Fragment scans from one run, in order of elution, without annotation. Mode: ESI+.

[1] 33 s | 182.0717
{"masses": [136.075,165.054,123.045,119.049,147.043,137.079,166.058],
 "heights": [1000,810,293,159,130,76,54]}

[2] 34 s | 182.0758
{"masses": [136.075,165.054,123.044,119.049,147.043,137.079,166.058],
 "heights": [1000,741,313,197,106,68,66]}

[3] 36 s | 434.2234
{"masses": [434.225,337.174,189.087,317.161,319.158,274.146,253.081,213.124,399.232,152.068,201.082,204.063,338.180,272.165,300.113,356.968,398.216,399.206,112.085,259.091,272.128,100.089,86.094,356.155,281.076,205.097,301.147,314.198,390.061,190.111,225.117,175.115,189.123,262.020,85.028,180.104],
 "heights": [1000,148,118,68,63,58,56,53,51,48,48,47,47,45,45,45,45,45,42,40,40,38,37,37,36,35,35,35,35,34,34,32,32,32,31,31]}

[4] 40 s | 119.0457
{"masses": [119.048,91.055,92.061,96.995],
 "heights": [1000,166,42,42]}

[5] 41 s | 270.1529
{"masses": [270.155,211.109,137.045,141.067,153.068,193.097,212.110,152.075,166.095,210.122,238.129,211.205,155.082,207.087,165.112,261.098,116.089,192.911,235.111,252.093,252.146,253.140,251.155,149.105,85.062,109.035,181.096,224.104,113.069,209.023,219.029,133.048,134.085,194.099,207.122,138.050],
 "heights": [1000,531,469,217,135,122,114,108,103,100,95,92,89,87,84,84,81,81,81,81,81,81,79,76,73,73,73,73,70,70,70,68,68,68,68,65]}

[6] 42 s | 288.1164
{"masses": [116.072,288.120,173.091,189.087,270.111,215.100,180.984,228.213,224.093,271.129,182.073,242.126,224.111,213.124,115.040,95.087,85.026,137.011,138.987,143.077,173.056,202.879,216.092,215.031,187.107,145.061,167.015,128.074,158.094,261.993,191.109],
 "heights": [1000,654,305,188,174,171,154,131,117,117,114,107,104,101,94,91,87,87,87,87,84,84,84,81,77,74,74,70,67,67,57]}

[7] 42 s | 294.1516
{"masses": [276.145,230.137,258.136,294.151,132.100,161.066,277.142,210.116,231.117,192.053,154.942,82.064,182.114,248.147,130.120,222.096,292.155,138.053,211.015,220.050,193.029,156.103,179.084,135.056,100.038,171.138,250.067,275.078,121.098,151.109,152.066,221.084,168.099,214.981,275.142,128.102],
 "heights": [1000,428,183,140,136,91,78,76,69,65,64,62,60,56,51,51,47,45,45,45,42,40,40,38,36,36,36,36,34,34,34,34,33,33,33,31]}

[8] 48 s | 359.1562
{"masses": [187.108,359.157,224.105,244.125,171.056,323.129,341.128,188.121,263.093,289.121,187.063,125.102,127.050,156.079,207.073,225.096,310.116,145.063,163.015,270.105,152.071,203.096,285.110,357.257,173.028,242.112,314.213,339.909,269.017,312.069,332.835,343.069],
 "heights": [1000,525,150,137,107,94,94,91,91,83,80,75,75,75,75,72,72,70,70,67,64,59,59,59,56,56,56,56,51,51,48,43]}

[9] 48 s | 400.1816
{"masses": [400.183,230.115,229.119,171.074,398.233,210.092,378.997,141.006,253.115,122.070,365.146,366.043,155.080,360.167,127.084,113.021,202.919,294.158,356.844,380.192,189.085,159.082,223.993,356.075,398.161,237.008,362.152,381.181,397.951,237.050,116.073,212.097,251.907],
 "heights": [1000,272,214,186,178,128,122,97,97,89,86,83,81,78,75,72,69,69,69,67,64,61,61,61,61,58,58,58,58,53,47,47,47]}

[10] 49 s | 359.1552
{"masses": [187.107,359.154,252.101,341.144,357.176,224.109,313.153,127.094,173.051,284.076,188.108,225.114,262.146,333.047,101.069,271.150,302.951,332.035,268.128,178.074,197.967,189.111,215.097,226.116,312.049,287.130,188.919,209.092,329.034,342.177,148.900,283.137,357.231,189.086,290.079,320.013],
 "heights": [1000,841,322,175,138,117,89,73,65,62,58,57,57,55,48,48,48,48,46,44,44,42,42,42,42,39,37,37,37,37,35,35,35,34,34,34]}

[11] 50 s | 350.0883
{"masses": [350.084,174.051,216.124,333.163,154.042,268.132,269.060,175.046,188.087,192.060,325.144,315.160,297.152,211.072,279.942,264.993,283.128,327.962,199.165,219.080,267.135,193.096,229.088,239.045,215.040,182.869],
 "heights": [1000,176,141,125,119,119,119,109,106,106,103,96,87,80,80,77,77,70,67,67,67,64,64,64,58,54]}

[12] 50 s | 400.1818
{"masses": [400.184,230.113,398.200,189.084,287.134,261.026,347.182,208.050,331.153,176.075,145.059,328.166,244.201,277.076,139.042,310.997,155.080,250.086,127.085,229.113,251.993,326.150,327.144,187.110,247.931,267.082,269.088,133.047,304.048,354.049,287.104,86.062,302.951,354.883,384.013,224.106],
 "heights": [1000,368,121,118,106,101,93,91,91,88,86,86,81,81,78,73,71,71,68,68,68,68,65,63,63,63,63,60,60,60,58,55,55,53,53,50]}

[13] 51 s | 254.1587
{"masses": [254.161,195.114,167.118,196.113,194.131,112.028,120.132,119.045,146.101,251.085,168.113,214.078,136.076,170.960,237.139,89.060,181.163,239.106,213.924,125.070,237.190,127.111,214.922,215.080,151.093],
 "heights": [1000,519,220,175,138,103,87,85,85,82,77,74,71,71,71,69,69,69,63,58,56,53,50,45,42]}

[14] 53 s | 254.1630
{"masses": [254.160,195.116,167.116,194.126,192.106,165.057,195.077,203.018,237.132,196.050,167.970,109.103,252.144,76.038,154.131,177.053,125.073,207.176,239.156],
 "heights": [1000,667,204,167,136,116,109,99,99,92,78,75,75,68,68,68,61,54,54]}

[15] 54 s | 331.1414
{"masses": [138.092,152.068,331.140,192.042,139.098,153.075,248.043,110.098,143.018,188.100,130.058,227.197,93.034,159.025,232.058,233.045,110.061,177.106,238.014,253.042,141.021,149.057,95.078,137.936,189.082,302.175,94.019,223.113,313.022,181.988,258.006,292.037,329.188,205.039,329.233,140.995],
 "heights": [1000,250,229,213,138,127,105,101,88,77,73,73,70,70,64,62,57,55,55,55,53,53,51,51,51,51,46,46,46,44,44,44,42,40,40,37]}

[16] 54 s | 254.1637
{"masses": [254.161,195.116,194.126,237.136,167.118,125.070,219.146,168.115,200.877,94.039,219.211,154.915,199.066,238.139,87.038,164.974,225.104,102.053,217.919,196.115,197.122],
 "heights": [1000,722,200,158,151,125,83,78,78,65,65,60,60,60,57,57,52,49,49,44,42]}

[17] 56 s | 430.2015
{"masses": [260.120,142.060,244.136,145.061,299.960,358.216,345.317,210.096,323.045,187.112,242.114,127.089,411.726,315.025,173.089,297.201,154.943,194.072,286.137,226.000,283.266,328.096,135.018,189.089,229.191,357.216,177.047,291.082,261.130,325.054,355.066,327.159,327.079,297.804],
 "heights": [1000,573,460,382,382,382,371,359,359,348,348,314,314,292,281,281,270,270,270,258,247,247,236,236,236,236,225,225,213,213,213,202,191,180]}

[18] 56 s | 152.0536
{"masses": [122.022,110.061,125.005,136.042,135.066,76.969,106.992,135.029,105.029,98.974],
 "heights": [1000,971,942,882,853,735,706,706,588,559]}

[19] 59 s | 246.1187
{"masses": [132.064,86.096,133.069,171.075,86.052,86.029,175.023,132.018,204.101,218.020,134.074,156.977,194.944,202.074,118.087,129.086,129.066],
 "heights": [1000,453,96,87,53,46,46,44,43,43,40,40,40,38,35,32,31]}

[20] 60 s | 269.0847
{"masses": [137.046,138.046,193.095,117.052,235.118,152.058,251.134,101.028],
 "heights": [1000,114,45,34,34,32,32,30]}

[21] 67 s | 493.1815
{"masses": [166.085,120.080,152.073,167.094,491.249,166.045,401.108,424.187,190.090,207.081,346.008,174.877,354.946,400.979,121.082,382.114,408.765,329.103,330.160,149.062,314.093,415.114,436.809,343.130,402.922,249.300,338.012,408.257,207.977,269.151,392.058,462.688,173.078],
 "heights": [1000,137,104,98,68,53,53,53,51,51,51,49,49,49,47,47,45,43,43,41,41,41,41,39,39,37,37,37,33,33,33,33,31]}

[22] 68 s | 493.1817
{"masses": [166.086,120.082,152.071,491.239,353.076,210.042,299.768,328.103,242.115,350.392,414.297,337.872,232.122,346.825,326.893,131.047,167.082,351.957,369.104,121.086,215.955,327.092,252.106,490.206,438.181],
 "heights": [1000,656,180,114,107,101,101,101,98,98,98,88,82,82,76,66,66,66,66,63,63,63,60,57,54]}

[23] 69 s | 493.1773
{"masses": [166.087,167.089,152.070,120.081,296.084,491.235,174.096,165.831,149.058,462.981,121.081,166.061,366.144,155.047,448.124,132.105,199.036,234.827,329.189,165.931,176.038,422.139,290.163,327.196,289.929,246.063,328.100,458.202,329.106,449.312,234.997,396.034],
 "heights": [1000,292,272,213,118,103,95,90,82,82,77,77,77,74,74,72,72,72,72,69,69,64,62,62,59,54,51,51,46,46,44,41]}

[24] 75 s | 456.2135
{"masses": [456.207,286.138,266.115,189.084,268.121,336.870,294.171,357.187,396.081,343.163,171.080,362.974,438.184,127.086,251.084,288.148,408.928,440.235,158.090,287.148,143.084,171.065,177.016,210.111,153.066,209.043,276.149,366.936,286.104,384.066,441.179,169.098],
 "heights": [1000,505,229,226,182,158,141,135,135,131,115,108,98,94,94,94,94,94,81,81,74,74,74,74,71,67,64,64,61,61,61,54]}

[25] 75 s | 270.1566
{"masses": [270.155,193.098,252.143,165.065,253.026,211.102,234.836,142.954,194.064,263.943,252.100,153.988,197.088,191.127,265.325,165.107,260.138,113.072,210.131,118.058,195.098,217.160,268.134,137.069,118.918,194.097,235.111,261.106,206.001,221.045],
 "heights": [1000,628,233,186,139,123,120,107,107,101,98,95,95,85,85,79,79,76,76,73,73,73,69,66,63,63,63,60,54,50]}

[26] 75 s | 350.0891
{"masses": [174.052,281.081,272.071,262.057,269.019,332.115,188.073,220.082,205.131,277.049,143.048,151.113,315.146,348.102,192.007,221.903,255.017,257.048,201.111],
 "heights": [1000,318,280,258,242,242,235,235,220,205,197,174,167,167,159,159,144,144,136]}

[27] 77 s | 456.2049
{"masses": [456.211,189.085,286.139,171.077,155.076,187.200,268.130,309.210,174.043,300.763,99.024,159.029,181.100,269.124,431.346,143.076,116.063,153.102,226.043,277.217,364.958,343.172,169.095,292.014,304.049,325.013,384.043,128.080,127.083,86.060,208.025,258.133,288.130,183.044,156.080,294.160],
 "heights": [1000,464,336,287,133,111,85,76,73,73,71,71,71,69,69,66,62,59,57,57,57,55,52,52,52,52,52,50,47,45,45,45,45,43,40,40]}

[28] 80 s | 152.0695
{"masses": [152.070,110.062,107.052,134.967,86.955,89.059,131.874,146.023,110.007,92.878,134.946],
 "heights": [1000,233,70,65,61,58,52,52,51,38,35]}

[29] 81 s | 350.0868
{"masses": [350.085,174.051,333.164,237.963,230.078,181.995,289.147,295.123,299.171,169.020,208.028,174.000,158.059,214.043,305.167,156.061,182.025,227.204,310.123,199.023,331.206],
 "heights": [1000,756,126,84,58,56,54,54,54,53,51,49,47,47,45,43,41,39,39,34,30]}

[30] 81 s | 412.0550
{"masses": [384.061,226.040,402.066,208.027,278.035,244.046,227.045,152.072,306.026,324.030,189.088,279.093,282.031,126.970,181.927,260.023,128.070,190.016,141.997,162.990,268.187,275.947,309.015,250.007,262.043,293.055,310.006,270.118,280.046,305.060,174.023,290.035,361.184,366.034,224.012,141.064],
 "heights": [1000,382,280,259,215,205,184,147,136,136,133,119,116,113,109,106,96,96,92,92,92,92,89,85,85,85,85,82,82,82,78,78,78,78,75,72]}

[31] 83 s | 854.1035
{"masses": [644.008,231.067,645.003,279.957,656.424,491.269,171.077,405.111,741.031,680.574,297.887,480.551,339.989,244.968,818.575,822.635,327.009,738.907,796.172,231.048,274.065,439.786,578.127,591.094,410.870,641.733,851.031,174.051,523.102,605.811,622.924,665.197,769.575,302.880,665.797,719.825],
 "heights": [1000,146,133,113,110,106,96,96,96,93,90,90,86,83,83,83,80,80,76,73,73,73,70,70,66,63,63,60,60,60,56,56,56,53,53,53]}

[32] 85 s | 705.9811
{"masses": [705.983,644.011,602.016,455.990,685.966,643.958,645.021,89.117,367.934,495.120,622.029,311.956,332.938,381.063,558.370,248.916,478.904,384.989,314.924,497.962,469.519,495.089,499.965,349.965,585.650,686.882,494.384,286.987,378.137,617.576,643.261,212.914,485.536,669.997,416.039,644.954],
 "heights": [1000,594,205,159,159,143,130,123,114,110,107,104,94,91,91,88,88,81,78,78,75,75,75,71,71,71,68,65,62,62,62,55,55,55,52,52]}

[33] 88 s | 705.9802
{"masses": [644.010,705.981,602.020,498.437,645.013,464.740,582.035,287.941,687.352,370.960,649.064,399.148,383.124,543.038,608.664,629.129,244.085,513.596,398.958,469.817,322.010,471.027,185.081,186.998,377.078,491.491,506.960,592.018,687.053,231.913,417.060,525.234,610.211,631.919,85.962,209.960],
 "heights": [1000,489,147,137,121,99,99,96,89,86,86,83,80,80,80,80,77,77,73,73,70,70,67,67,67,67,67,67,67,64,64,64,64,64,61,61]}

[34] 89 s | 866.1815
{"masses": [245.149,132.065,246.151,247.166,86.095,245.112,646.039,688.958,534.061,706.760,783.079,647.618,228.959,421.049,677.979,668.400,185.039,253.961,833.383,232.985,481.916,361.858,459.111,577.944,622.027,713.750,696.891,822.180,191.884,247.092,386.086,668.994,737.928,223.036,601.075,779.974],
 "heights": [1000,366,178,83,79,71,60,59,55,55,55,52,48,48,48,47,45,45,45,43,41,40,40,38,38,38,36,36,35,35,35,35,35,33,33,33]}

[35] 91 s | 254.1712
{"masses": [195.112,196.117,167.118,194.130,168.119,151.122,207.982,151.085,178.927],
 "heights": [1000,210,180,56,54,44,40,31,30]}

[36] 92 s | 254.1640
{"masses": [254.162,195.112,167.116,196.116,237.133,125.070,183.005,194.127],
 "heights": [1000,496,119,103,37,18,15,15]}

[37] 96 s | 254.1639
{"masses": [254.161,195.112,196.116,167.116,237.138,194.130,239.151,146.135,216.881,181.126,239.775,168.121],
 "heights": [1000,351,78,61,29,28,16,15,14,13,12,11]}

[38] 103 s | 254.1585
{"masses": [254.161,195.113,167.120,196.116,125.071,211.087],
 "heights": [1000,554,94,78,47,22]}

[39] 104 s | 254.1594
{"masses": [254.161,195.113,196.117,167.121,194.128,212.141],
 "heights": [1000,638,104,85,36,23]}

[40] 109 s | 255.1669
{"masses": [195.113,167.118,196.116,125.069,194.127,237.136],
 "heights": [1000,148,110,69,48,36]}

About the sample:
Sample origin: Homo sapiens
MS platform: maXis
Study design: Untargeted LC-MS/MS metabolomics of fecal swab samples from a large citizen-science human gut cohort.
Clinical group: unhealthy (not otherwise specified)
Material: feces
Extract: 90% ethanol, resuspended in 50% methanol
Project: AmericanGut3K dataset
